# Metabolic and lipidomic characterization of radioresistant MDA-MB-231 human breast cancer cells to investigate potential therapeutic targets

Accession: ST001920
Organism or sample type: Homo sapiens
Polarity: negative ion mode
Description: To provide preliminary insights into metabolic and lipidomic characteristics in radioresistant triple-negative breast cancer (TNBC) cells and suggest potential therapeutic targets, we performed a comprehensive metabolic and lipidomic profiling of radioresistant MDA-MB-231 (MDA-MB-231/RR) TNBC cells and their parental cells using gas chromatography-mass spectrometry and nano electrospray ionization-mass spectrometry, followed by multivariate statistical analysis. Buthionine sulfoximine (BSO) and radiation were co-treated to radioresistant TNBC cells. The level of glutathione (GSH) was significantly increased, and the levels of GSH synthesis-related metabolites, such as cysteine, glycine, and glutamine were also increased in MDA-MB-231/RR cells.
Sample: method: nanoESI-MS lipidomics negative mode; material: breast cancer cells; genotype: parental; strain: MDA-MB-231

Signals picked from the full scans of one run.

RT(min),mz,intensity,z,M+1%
0.96,608.8,4.8e3,-,-
0.96,718.6,3.6e3,-,-
0.96,861.8,3.0e3,1,79
0.96,631.8,2.5e3,-,-
0.96,819.3,2.5e3,-,-
0.96,788.0,5.7e3,-,-
0.96,748.5,4.6e3,1,45
0.96,577.1,2.8e3,-,-
0.96,1039.3,2.5e3,-,-
0.96,835.6,5.0e3,-,-
0.96,616.4,4.6e3,-,-
0.96,613.4,3.9e3,-,-
0.96,552.4,3.2e3,-,-
0.96,597.5,2.9e3,-,-
0.96,614.8,2.9e3,-,-
0.96,1039.8,2.6e3,-,-
0.96,806.2,2.5e3,-,-
0.96,508.3,2.5e3,-,-
0.96,484.4,2.2e3,-,-
0.96,643.2,2.1e3,-,-
0.96,1062.0,2.1e3,-,-
0.96,590.0,4.4e3,-,-
0.96,886.8,3.9e3,-,-
0.96,632.2,3.3e3,-,-
0.96,1039.8,2.5e3,-,-
0.96,1042.5,2.3e3,1,73
0.97,810.4,3.5e3,-,-
0.97,540.3,3.3e3,-,-
0.97,784.5,2.8e3,-,-
0.97,722.5,2.7e3,-,-
0.97,1014.5,2.5e3,-,-
0.97,507.1,2.4e3,-,-
0.97,1065.6,2.3e3,-,-
0.97,785.0,4.8e3,-,-
0.97,592.2,4.6e3,-,-
0.97,567.1,4.4e3,-,-
0.97,761.8,3.2e3,-,-
0.97,1040.3,2.9e3,-,-
0.97,831.9,2.7e3,-,-
0.97,806.3,2.6e3,-,-
0.97,913.6,2.5e3,-,-
0.97,626.5,2.2e3,-,-
0.97,883.7,2.2e3,-,-
0.97,1065.9,2.1e3,-,-
0.97,748.6,5.5e3,-,-
0.97,612.6,5.0e3,-,-
0.97,761.3,4.8e3,-,-
0.97,576.1,4.4e3,-,-
0.97,861.6,4.1e3,1,62
0.97,552.1,3.6e3,-,-
0.97,883.6,2.7e3,-,-
0.97,630.2,2.5e3,-,-
0.97,623.5,2.4e3,-,-
0.97,639.0,2.4e3,-,-
0.97,511.5,3.6e3,-,-
0.97,836.5,3.6e3,1,69
0.97,569.4,2.6e3,-,-
0.97,633.3,2.3e3,-,-
0.97,641.2,2.3e3,-,-
0.97,582.1,5.0e3,-,-
0.97,888.6,3.6e3,-,-
0.97,577.6,3.0e3,-,-
0.97,818.7,2.8e3,-,-
0.98,606.7,4.5e3,-,-
0.98,608.0,4.5e3,-,-
0.98,590.8,3.3e3,-,-
0.98,834.5,3.0e3,-,-
0.98,579.1,3.0e3,-,-
0.98,757.6,2.8e3,-,-
0.98,776.4,2.6e3,1,79
0.98,598.3,2.4e3,-,-
0.98,1036.7,2.3e3,1,72
0.98,1087.5,2.2e3,-,-
0.98,911.5,2.2e3,-,-
0.98,548.4,2.1e3,-,-
0.98,511.2,5.2e3,-,-
0.98,560.3,4.8e3,-,-
0.98,534.2,3.8e3,-,-
0.98,616.9,3.2e3,-,-
0.98,1041.4,2.4e3,-,-
0.98,617.8,2.4e3,-,-
0.98,596.4,5.0e3,-,-
0.98,595.4,4.5e3,-,-
0.98,580.2,4.5e3,1,58
0.98,1041.0,2.6e3,-,-
0.98,889.6,3.5e3,1,49
0.98,626.2,2.7e3,-,-
0.98,819.5,2.7e3,-,-
0.98,533.8,2.2e3,-,-
0.98,865.6,2.1e3,-,-
0.99,581.9,2.6e3,-,-
0.99,508.2,2.3e3,-,-
0.99,550.2,4.1e3,-,-
0.99,597.1,4.0e3,-,-
0.99,831.4,2.9e3,-,-
0.99,773.6,2.1e3,-,-
0.99,580.2,3.6e3,-,-
0.99,1040.8,3.2e3,-,-
0.99,809.9,2.9e3,-,-
0.99,757.6,2.8e3,-,-
